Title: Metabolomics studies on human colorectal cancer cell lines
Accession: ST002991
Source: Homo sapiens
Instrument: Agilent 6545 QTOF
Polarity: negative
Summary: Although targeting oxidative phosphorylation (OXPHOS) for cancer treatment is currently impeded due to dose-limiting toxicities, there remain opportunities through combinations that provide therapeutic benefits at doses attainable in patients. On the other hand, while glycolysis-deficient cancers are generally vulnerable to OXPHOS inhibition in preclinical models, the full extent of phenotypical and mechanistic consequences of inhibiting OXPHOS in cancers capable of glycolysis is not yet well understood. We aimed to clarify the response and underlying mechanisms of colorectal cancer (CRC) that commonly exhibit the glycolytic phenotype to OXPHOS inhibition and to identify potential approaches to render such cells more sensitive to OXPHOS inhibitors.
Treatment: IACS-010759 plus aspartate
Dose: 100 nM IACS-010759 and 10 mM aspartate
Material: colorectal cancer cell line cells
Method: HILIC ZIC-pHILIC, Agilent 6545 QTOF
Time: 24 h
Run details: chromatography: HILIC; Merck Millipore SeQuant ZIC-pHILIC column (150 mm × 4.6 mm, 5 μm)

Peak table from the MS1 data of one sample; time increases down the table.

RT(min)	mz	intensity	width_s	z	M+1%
30.17	379.932	2.6e3	17	-	-
30.17	269.013	2.2e3	32	-	-
30.18	594.963	6.6e3	128	-	-
30.19	138.020	2.3e3	20	-	-
30.23	372.099	2.2e3	14	-	-
30.23	254.016	2.2e3	7	-	-
30.24	268.010	6.7e3	111	-	-
30.24	605.110	3.4e3	66	1	48
30.24	224.021	2.6e3	52	-	-
30.26	436.110	6.2e3	7	-	-
30.27	234.956	2.6e3	19	-	-
30.28	116.930	5.4e3	5	-	-
30.29	238.978	1.1e4	4	-	-
30.29	267.160	1.0e4	5	1	31
30.29	131.006	9.8e3	3	-	-
30.29	245.003	6.9e3	5	-	-
30.29	223.188	6.4e3	5	-	-
30.29	238.997	5.3e3	4	-	-
30.29	267.180	4.7e3	5	-	-
30.29	430.996	3.5e3	25	-	-
30.29	228.990	3.4e3	3	-	-
30.29	195.906	3.1e3	4	-	-
30.29	188.982	3.1e3	6	-	-
30.29	92.996	2.9e3	4	-	-
30.29	332.925	2.2e3	12	-	-
30.29	156.995	2.2e3	3	-	-
30.29	262.989	2.2e3	40	-	-
30.29	240.997	2.0e3	8	-	-
30.30	638.954	1.1e4	4	-	-
30.30	338.993	1.0e4	3	-	-
30.30	388.989	1.0e4	3	-	-
30.30	144.060	8.6e3	5	-	-
30.30	430.973	8.2e3	9	-	-
30.30	295.003	7.7e3	4	-	-
30.30	172.989	7.4e3	7	-	-
30.30	688.949	6.8e3	5	-	-
30.30	194.922	6.7e3	5	-	-
30.30	128.021	6.5e3	43	-	-
30.30	195.005	6.0e3	5	-	-
30.30	170.997	6.0e3	5	-	-
30.30	93.034	5.4e3	4	-	-
30.30	339.925	5.3e3	69	-	-
30.30	480.970	4.8e3	49	-	-
30.30	272.883	4.1e3	4	-	-
30.30	322.977	4.1e3	5	-	-
30.30	171.013	3.6e3	4	-	-
30.30	173.007	3.2e3	3	-	-
30.30	480.994	3.0e3	6	-	-
30.30	99.926	2.9e3	26	-	-
30.30	373.104	2.8e3	72	-	-
30.30	294.134	2.7e3	54	-	-
30.30	264.160	2.6e3	25	-	-
30.32	132.923	8.1e3	20	-	-
30.32	485.134	7.7e3	7	-	-
30.32	265.151	6.8e3	8	-	-
30.32	255.252	6.0e3	67	-	-
30.32	527.068	4.9e3	8	-	-
30.32	132.938	4.5e3	16	-	-
30.32	373.083	4.5e3	114	-	-
30.32	183.013	4.4e3	8	-	-
30.32	726.107	4.0e3	12	1	50
30.32	100.946	3.4e3	21	-	-
30.32	199.007	3.4e3	6	-	-
30.32	139.999	3.2e3	9	-	-
30.32	242.982	2.9e3	10	-	-
30.32	411.090	2.9e3	7	-	-
30.32	96.960	2.9e3	14	-	-
30.32	530.967	2.8e3	17	-	-
30.32	78.968	2.8e3	12	-	-
30.32	162.956	2.8e3	9	-	-
30.32	207.012	2.6e3	8	-	-
30.32	318.888	2.4e3	9	-	-
30.32	309.172	2.3e3	6	-	-
30.32	241.964	2.2e3	41	-	-
30.32	599.599	2.2e3	9	-	-
30.32	79.969	2.1e3	7	-	-
30.33	255.233	1.1e4	72	1	25
30.33	331.001	1.1e4	9	-	-
30.33	380.905	1.0e4	10	-	-
30.33	339.903	9.9e3	74	-	-
30.33	135.945	8.8e3	9	-	-
30.33	344.041	8.2e3	18	-	-
30.33	95.981	8.1e3	11	-	-
30.33	335.902	8.0e3	6	-	-
30.33	484.880	7.7e3	11	1	42
30.33	499.150	7.6e3	7	1	38
30.33	439.877	7.3e3	8	-	-
30.33	232.925	6.6e3	6	-	-
30.33	100.934	6.5e3	19	-	-
30.33	518.851	6.2e3	6	1	52
30.33	338.901	6.2e3	7	-	-
30.33	406.902	6.1e3	11	-	-
30.33	817.145	5.7e3	69	1	62
30.33	154.948	5.7e3	7	-	-
30.33	347.103	5.3e3	109	-	-
30.33	292.892	5.1e3	5	-	-
30.33	652.086	5.1e3	106	1	55
30.33	135.969	5.1e3	20	-	-
30.33	560.900	4.9e3	12	-	-
30.33	380.926	4.8e3	8	-	-
30.33	634.076	4.7e3	115	-	-
30.33	500.840	4.5e3	7	1	45
30.33	335.922	4.5e3	5	-	-
30.33	291.160	4.5e3	8	-	-
30.33	344.062	4.3e3	51	-	-
30.33	608.106	4.0e3	11	2	61
30.33	835.156	4.0e3	45	1	61
30.33	474.844	4.0e3	5	-	-
30.33	622.825	4.0e3	6	1	55
30.33	648.026	3.9e3	14	1	43
30.33	137.941	3.8e3	10	-	-
30.33	198.971	3.8e3	34	-	-
30.33	517.853	3.7e3	6	-	-
30.33	416.112	3.6e3	16	-	-
30.33	1007.002	3.5e3	70	-	-
30.33	414.878	3.4e3	5	-	-
30.33	251.049	3.4e3	21	-	-
30.33	335.047	3.4e3	3	-	-
30.33	233.039	3.4e3	32	-	-
30.33	154.962	3.3e3	10	-	-
30.33	268.031	3.2e3	5	-	-
30.33	326.051	3.2e3	30	-	-
30.33	347.125	3.2e3	23	-	-
30.33	232.943	3.1e3	7	-	-
30.33	310.905	3.0e3	4	-	-
30.33	587.856	2.8e3	26	-	-
30.33	343.055	2.8e3	19	-	-
30.33	381.066	2.6e3	6	-	-
30.33	395.868	2.6e3	7	-	-
30.33	253.527	2.4e3	5	-	-
30.33	499.842	2.4e3	4	-	-
30.33	516.568	2.3e3	5	2	98
30.33	606.859	2.1e3	16	-	-
30.33	725.608	2.1e3	9	-	-
30.34	339.221	8.5e3	10	-	-
30.34	96.979	7.1e3	9	-	-
30.34	297.174	6.7e3	13	-	-
30.34	1047.907	6.7e3	26	1	26
30.34	115.934	6.6e3	20	-	-
30.34	544.847	6.3e3	9	-	-
30.34	233.020	5.6e3	13	-	-
30.34	717.104	5.5e3	13	2	63
30.34	670.098	4.9e3	16	-	-
30.34	326.031	4.9e3	71	-	-
30.34	121.030	4.6e3	17	-	-
30.34	396.888	4.5e3	7	-	-
30.34	451.078	4.5e3	100	-	-
30.34	708.095	4.4e3	26	2	80
30.34	588.854	4.4e3	18	1	41
30.34	332.903	4.4e3	15	-	-
30.34	513.165	4.4e3	7	1	34
30.34	484.903	4.4e3	3	-	-
30.34	96.990	4.3e3	9	-	-
30.34	364.893	4.3e3	27	-	-
30.34	543.850	4.2e3	9	-	-
30.34	391.093	4.2e3	95	-	-
30.34	616.070	4.0e3	7	-	-
30.34	716.604	3.7e3	11	-	-
30.34	128.035	3.6e3	48	-	-
30.34	853.168	3.4e3	27	1	61
30.34	379.931	3.3e3	30	-	-
30.34	666.832	3.1e3	12	-	-
30.34	617.103	3.0e3	5	-	-
30.34	471.117	2.9e3	7	-	-
30.34	362.895	2.8e3	20	-	-
30.34	342.047	2.7e3	16	-	-
30.34	406.924	2.7e3	18	-	-
30.34	648.820	2.7e3	12	-	-
30.34	621.826	2.6e3	6	-	-
30.34	445.975	2.5e3	18	-	-
30.34	391.116	2.4e3	13	-	-
30.34	707.600	2.3e3	14	-	-
30.34	604.844	2.2e3	11	-	-
30.34	630.015	2.1e3	20	-	-
30.34	770.803	2.1e3	7	-	-
30.34	563.859	2.1e3	6	-	-
30.34	472.118	2.1e3	6	-	-
30.35	416.089	7.6e3	80	-	-
30.35	190.031	6.9e3	128	-	-
30.35	251.031	5.9e3	15	-	-
30.35	379.908	5.2e3	12	-	-
30.35	257.925	4.6e3	8	-	-
30.35	483.883	4.5e3	17	-	-
30.35	486.134	2.6e3	6	-	-
30.35	364.915	2.4e3	22	-	-
30.35	257.942	2.4e3	8	-	-
30.35	331.983	2.3e3	8	-	-
30.35	260.920	2.3e3	9	-	-
30.35	507.566	2.2e3	8	-	-
30.35	136.940	2.1e3	5	-	-
30.36	560.874	1.1e4	108	-	-
30.36	86.011	5.8e3	78	-	-
30.36	329.093	5.1e3	112	-	-
30.36	644.960	4.6e3	122	-	-
30.36	342.026	4.4e3	48	-	-
30.36	259.921	3.3e3	17	-	-
30.36	561.865	3.1e3	18	-	-
30.36	635.078	2.6e3	57	-	-
30.36	376.031	2.5e3	26	-	-
30.36	665.832	2.4e3	14	-	-
30.36	669.110	2.1e3	17	-	-
30.37	234.023	1.1e4	116	1	20
30.37	95.993	4.1e3	11	-	-
30.37	617.165	3.2e3	53	-	-
30.37	77.970	3.1e3	9	-	-
30.37	381.906	2.9e3	14	-	-
30.37	545.847	2.7e3	9	-	-
30.37	508.064	2.6e3	21	-	-
30.37	66.010	2.3e3	52	-	-
30.37	599.097	2.2e3	34	-	-
30.37	135.985	2.1e3	11	-	-
30.37	301.931	2.1e3	18	-	-
30.38	146.025	9.9e3	128	-	-
30.38	146.040	5.3e3	116	-	-
30.38	189.048	2.1e3	5	-	-
30.39	250.977	3.8e3	9	-	-
30.39	671.094	2.9e3	12	-	-
30.41	86.000	9.6e3	85	-	-
30.42	329.114	2.8e3	78	-	-
30.42	269.012	2.2e3	14	-	-
30.44	692.827	2.3e3	16	-	-
30.45	283.283	5.8e3	69	1	25
30.46	380.927	2.7e3	12	-	-
30.51	451.102	2.2e3	14	-	-
30.52	981.013	3.9e3	46	-	-
30.53	608.107	2.1e3	7	-	-
30.53	726.106	2.0e3	30	-	-
30.54	250.978	3.4e3	18	-	-
30.55	433.093	2.5e3	31	-	-
30.57	603.988	3.1e3	5	-	-
30.59	794.951	4.6e3	87	-	-
30.59	560.901	4.2e3	5	-	-
30.60	938.005	3.4e3	122	-	-
30.61	164.003	3.5e3	33	-	-
30.63	345.939	2.3e3	32	-	-
30.64	233.039	2.2e3	26	-	-
30.65	381.000	2.1e3	11	-	-
30.68	394.999	3.8e3	14	-	-
30.68	807.990	3.1e3	135	-	-
30.68	616.093	2.2e3	4	-	-
30.69	544.993	3.2e3	9	-	-
30.69	245.918	2.8e3	64	-	-
30.70	581.960	2.5e3	65	-	-
30.72	188.035	2.1e3	19	-	-
30.73	828.991	3.1e3	126	-	-
30.74	164.984	1.1e4	34	-	-
30.74	295.003	2.1e3	20	-	-
30.76	608.105	2.2e3	24	-	-
30.77	789.992	2.1e3	30	-	-
30.78	444.997	3.6e3	18	-	-
30.78	419.079	2.5e3	9	-	-
30.78	594.990	2.3e3	8	-	-
30.79	544.994	3.1e3	7	-	-
30.80	326.052	2.3e3	26	-	-
30.80	191.018	2.1e3	14	-	-
30.81	87.018	2.5e3	23	-	-
30.81	208.990	2.1e3	23	-	-
30.82	603.960	6.1e3	124	-	-
30.82	251.051	2.1e3	19	-	-
30.83	281.003	3.9e3	30	-	-
30.85	250.976	3.1e3	8	-	-
30.86	138.020	2.6e3	36	-	-
30.86	419.083	2.2e3	5	-	-
30.87	599.101	2.4e3	20	-	-
30.88	603.989	3.2e3	7	-	-
30.88	195.006	3.0e3	36	-	-
30.88	708.096	2.9e3	10	-	-
30.89	346.936	2.6e3	34	-	-
30.90	433.068	4.2e3	70	-	-
30.90	141.924	2.2e3	41	-	-
30.90	800.137	2.1e3	44	-	-
30.91	419.080	2.5e3	9	-	-
30.92	283.284	3.4e3	16	-	-
30.92	339.223	2.6e3	11	-	-
30.92	357.932	2.3e3	23	-	-
30.92	92.026	2.1e3	10	-	-
30.92	508.065	2.1e3	31	-	-
30.94	498.979	2.7e3	11	-	-
30.94	251.050	2.2e3	5	-	-
30.94	220.937	2.2e3	24	-	-
30.95	616.066	3.9e3	70	-	-
30.95	416.113	3.8e3	27	-	-
30.95	494.996	3.2e3	3	-	-
30.95	644.989	2.7e3	8	-	-
30.95	693.973	2.1e3	85	-	-
30.96	262.989	2.6e3	29	-	-
30.98	799.136	3.7e3	49	-	-
30.99	560.901	4.1e3	15	-	-
30.99	594.991	2.7e3	9	-	-
30.99	331.001	2.4e3	4	-	-
30.99	109.934	2.0e3	24	-	-
31.00	325.205	5.1e3	6	-	-
31.00	239.159	2.3e3	49	-	-
31.00	135.985	2.2e3	29	-	-
31.71	337.905	2.1e3	31	-	-
32.02	435.106	2.7e3	10	1	41
32.09	417.095	4.0e3	13	1	31
32.10	86.000	2.3e3	20	-	-
32.17	252.015	7.0e3	17	-	-
32.18	234.004	1.1e4	9	1	17
32.18	805.985	9.2e3	15	-	-
32.18	435.084	9.2e3	10	-	-
32.18	190.015	5.0e3	15	-	-
32.18	234.023	4.8e3	9	-	-
32.18	94.981	4.2e3	26	-	-
32.18	418.077	3.8e3	7	-	-
32.18	1169.972	3.3e3	10	1	31
32.18	799.132	2.9e3	6	1	47
32.18	94.993	2.8e3	11	-	-
32.18	190.031	2.8e3	5	-	-
32.18	434.099	2.2e3	10	-	-
32.18	616.064	2.1e3	5	1	52
32.18	827.984	2.0e3	7	-	-
